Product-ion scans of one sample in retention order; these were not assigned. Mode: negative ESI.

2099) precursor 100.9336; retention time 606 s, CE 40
[54.2774,34]
[57.3190,34]
[58.1330,37]
[100.9337,999]

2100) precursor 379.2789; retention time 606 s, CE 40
[55.9707,254]
[99.9258,999]
[116.9285,958]
[125.0923,254]
[208.9741,285]
[299.2093,249]

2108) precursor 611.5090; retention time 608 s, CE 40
[64.9715,22]
[75.8763,21]
[136.1411,21]
[183.1137,23]
[279.2074,24]
[279.2329,999]
[303.8019,92]

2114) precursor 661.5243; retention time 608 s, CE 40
[285.2589,44]
[329.2488,999]

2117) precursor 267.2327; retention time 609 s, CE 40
[66.8090,18]
[88.6740,15]
[90.2940,15]
[99.0804,16]
[103.3135,16]
[110.3636,17]
[161.1915,17]
[267.2328,999]

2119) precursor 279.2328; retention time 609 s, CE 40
[69.8089,11]
[279.2330,999]

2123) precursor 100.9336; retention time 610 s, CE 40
[59.9606,56]
[63.9802,57]
[100.9337,999]

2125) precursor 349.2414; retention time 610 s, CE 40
[65.2242,839]
[65.5752,851]
[74.3231,867]
[99.5615,973]
[102.1654,931]
[111.2539,871]
[144.0383,859]
[177.0181,840]
[235.4506,929]
[255.3975,956]
[286.7176,999]
[288.3990,867]

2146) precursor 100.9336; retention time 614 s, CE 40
[53.0154,56]
[68.9508,82]
[100.9337,999]

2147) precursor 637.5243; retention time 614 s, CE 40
[305.2488,999]

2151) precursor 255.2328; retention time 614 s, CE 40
[63.8088,10]
[255.2330,999]

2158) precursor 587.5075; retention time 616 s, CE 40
[255.2330,999]

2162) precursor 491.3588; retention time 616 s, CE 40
[78.9591,999]
[208.9773,572]
[211.2398,341]
[272.1366,331]
[303.7999,639]
[426.2957,373]

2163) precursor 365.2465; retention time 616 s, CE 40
[57.7567,934]
[62.7974,883]
[63.7836,755]
[65.2182,866]
[84.0226,999]
[90.4470,792]
[94.3038,854]
[193.8894,766]
[218.7653,890]
[230.5208,931]
[325.4698,935]

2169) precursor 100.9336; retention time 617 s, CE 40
[61.0865,37]
[71.0934,46]
[100.9337,999]

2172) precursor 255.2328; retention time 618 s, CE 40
[63.8089,10]
[255.2330,999]

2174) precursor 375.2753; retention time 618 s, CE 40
[161.0728,999]
[247.7294,862]
[276.1725,886]
[366.7695,788]

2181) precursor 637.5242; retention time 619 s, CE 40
[59.0137,49]
[112.9858,36]
[303.7888,29]
[303.8084,29]
[305.2486,999]
[306.2509,23]

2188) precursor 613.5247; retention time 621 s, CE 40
[281.2486,999]

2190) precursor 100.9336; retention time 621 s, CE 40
[64.0909,38]
[64.9245,45]
[100.9337,999]

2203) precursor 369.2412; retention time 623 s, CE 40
[94.8904,554]
[108.1433,609]
[125.9066,630]
[142.8988,542]
[207.0260,534]
[208.9761,745]
[238.9246,549]
[262.7672,493]
[303.7965,999]
[357.8648,539]

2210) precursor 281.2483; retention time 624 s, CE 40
[70.3127,10]
[281.2487,999]

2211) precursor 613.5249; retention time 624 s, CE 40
[281.2487,999]

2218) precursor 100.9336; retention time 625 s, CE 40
[68.6620,52]
[69.8071,50]
[74.9441,55]
[76.1927,52]
[100.9337,999]

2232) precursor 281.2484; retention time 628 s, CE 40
[70.3128,10]
[281.2487,999]

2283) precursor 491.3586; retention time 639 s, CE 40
[208.9767,999]
[288.0677,702]
[303.8052,758]
[464.2628,553]

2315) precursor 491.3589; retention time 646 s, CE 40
[51.9813,651]
[101.0629,726]
[112.1306,660]
[138.8761,635]
[148.9366,714]
[208.9780,999]
[303.7922,727]

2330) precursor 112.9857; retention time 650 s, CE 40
[68.9957,999]

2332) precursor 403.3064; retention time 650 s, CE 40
[51.0001,862]
[65.0516,829]
[74.9671,978]
[98.0965,827]
[116.9887,821]
[122.1516,973]
[165.8213,999]
[367.0066,782]

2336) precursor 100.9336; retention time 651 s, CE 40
[54.4141,48]
[71.2924,43]
[85.5155,47]
[100.9337,999]

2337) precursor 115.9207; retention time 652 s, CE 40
[78.9623,795]
[85.9718,790]
[115.9206,999]

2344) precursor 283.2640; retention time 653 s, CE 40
[70.8167,11]
[283.2642,999]

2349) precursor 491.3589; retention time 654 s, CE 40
[76.9480,393]
[136.9447,418]
[138.8706,402]
[147.0572,459]
[153.1839,420]
[184.8351,442]
[208.9743,999]
[303.8041,847]
[340.3730,482]
[384.1700,431]
[471.9118,480]
[487.9542,445]

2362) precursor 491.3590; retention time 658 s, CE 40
[56.0777,481]
[98.8687,457]
[105.9875,563]
[107.8990,461]
[119.9002,433]
[180.9707,505]
[208.9771,999]
[222.9251,491]
[303.7906,890]
[331.9597,594]
[417.0364,540]
[488.2133,503]

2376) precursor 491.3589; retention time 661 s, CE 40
[91.9871,465]
[96.0858,541]
[141.9481,399]
[143.9115,431]
[148.9366,600]
[153.0363,453]
[159.1550,496]
[197.7716,437]
[198.8688,456]
[208.9727,766]
[208.9825,536]
[238.9879,496]
[259.0531,479]
[303.7909,999]
[303.8079,796]

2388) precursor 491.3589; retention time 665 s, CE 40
[56.0661,436]
[65.0464,436]
[72.9880,435]
[122.0631,428]
[162.1825,456]
[207.9710,382]
[208.9743,999]
[208.9843,408]
[276.8608,426]
[303.7942,848]
[320.2975,401]

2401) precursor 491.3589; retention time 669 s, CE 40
[116.8938,508]
[208.9804,877]
[248.9318,605]
[303.7910,999]
[303.8077,949]
[406.4593,492]
[439.8795,544]

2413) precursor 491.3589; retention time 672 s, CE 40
[208.9704,588]
[208.9804,918]
[273.1140,478]
[290.6944,489]
[303.7913,999]
[328.1581,471]

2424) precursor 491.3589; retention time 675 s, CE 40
[137.0249,313]
[208.9779,999]
[230.2242,353]
[232.1985,365]
[303.7938,677]
[356.9771,453]
[366.0872,351]
[441.9875,333]

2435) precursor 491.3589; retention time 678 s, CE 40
[83.0952,345]
[182.9079,313]
[208.9791,695]
[238.0544,324]
[280.0448,391]
[284.9247,330]
[303.8002,999]
[339.3447,412]
[412.3894,372]

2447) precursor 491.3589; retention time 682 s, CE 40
[61.0100,199]
[189.1968,226]
[192.0404,266]
[303.8026,999]

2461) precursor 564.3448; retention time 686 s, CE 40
[79.0930,23]
[82.9430,25]
[90.9840,23]
[118.0982,24]
[160.1003,24]
[188.1754,25]
[208.9756,55]
[240.2412,26]
[303.8001,79]
[334.1464,31]
[557.8153,31]
[564.3452,999]

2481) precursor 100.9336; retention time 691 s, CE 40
[52.0341,53]
[65.9214,68]
[92.9903,62]
[100.9336,999]

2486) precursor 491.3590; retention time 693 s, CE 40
[208.9799,817]
[283.0464,356]
[303.8029,999]
[348.2708,452]
[398.9693,383]

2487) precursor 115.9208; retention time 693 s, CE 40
[51.1847,487]
[99.9258,999]
[108.2198,568]
[115.9207,606]

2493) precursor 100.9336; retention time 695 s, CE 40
[60.0367,56]
[63.0894,51]
[100.9336,999]

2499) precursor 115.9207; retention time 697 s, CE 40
[54.0255,464]
[99.9257,999]
[115.9210,698]

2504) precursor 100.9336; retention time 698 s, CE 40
[55.2985,53]
[58.2366,48]
[61.1040,54]
[73.6029,51]
[76.3373,51]
[77.2662,48]
[100.9337,999]

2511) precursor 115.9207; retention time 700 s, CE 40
[50.2550,293]
[59.5866,296]
[71.1831,400]
[76.3670,315]
[81.0344,369]
[85.5579,288]
[99.9258,999]

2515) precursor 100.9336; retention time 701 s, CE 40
[55.2483,49]
[55.5111,46]
[57.5737,54]
[59.3021,56]
[64.7383,51]
[74.1964,60]
[85.4891,54]
[92.0376,52]
[100.9337,999]

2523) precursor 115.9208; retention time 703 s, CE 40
[68.0788,266]
[99.9259,999]
[115.9208,551]

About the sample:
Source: Homo sapiens
Instrument: Thermo Q Exactive HF-X Orbitrap
Preparation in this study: Cells extracted with methanol:acetonitrile:water (2:2:1), dried, reconstituted in 50% methanol; UPLC BEH C18, positive and negative ESI, Q Exactive HF-X, full scan 70-1050 m/z with data-dependent MS/MS.
Material: monocytes (cultured cells)
Treatment: beta-glucan plus physiologic carbon sources
Method: reversed phase C18, negative mode
Sample: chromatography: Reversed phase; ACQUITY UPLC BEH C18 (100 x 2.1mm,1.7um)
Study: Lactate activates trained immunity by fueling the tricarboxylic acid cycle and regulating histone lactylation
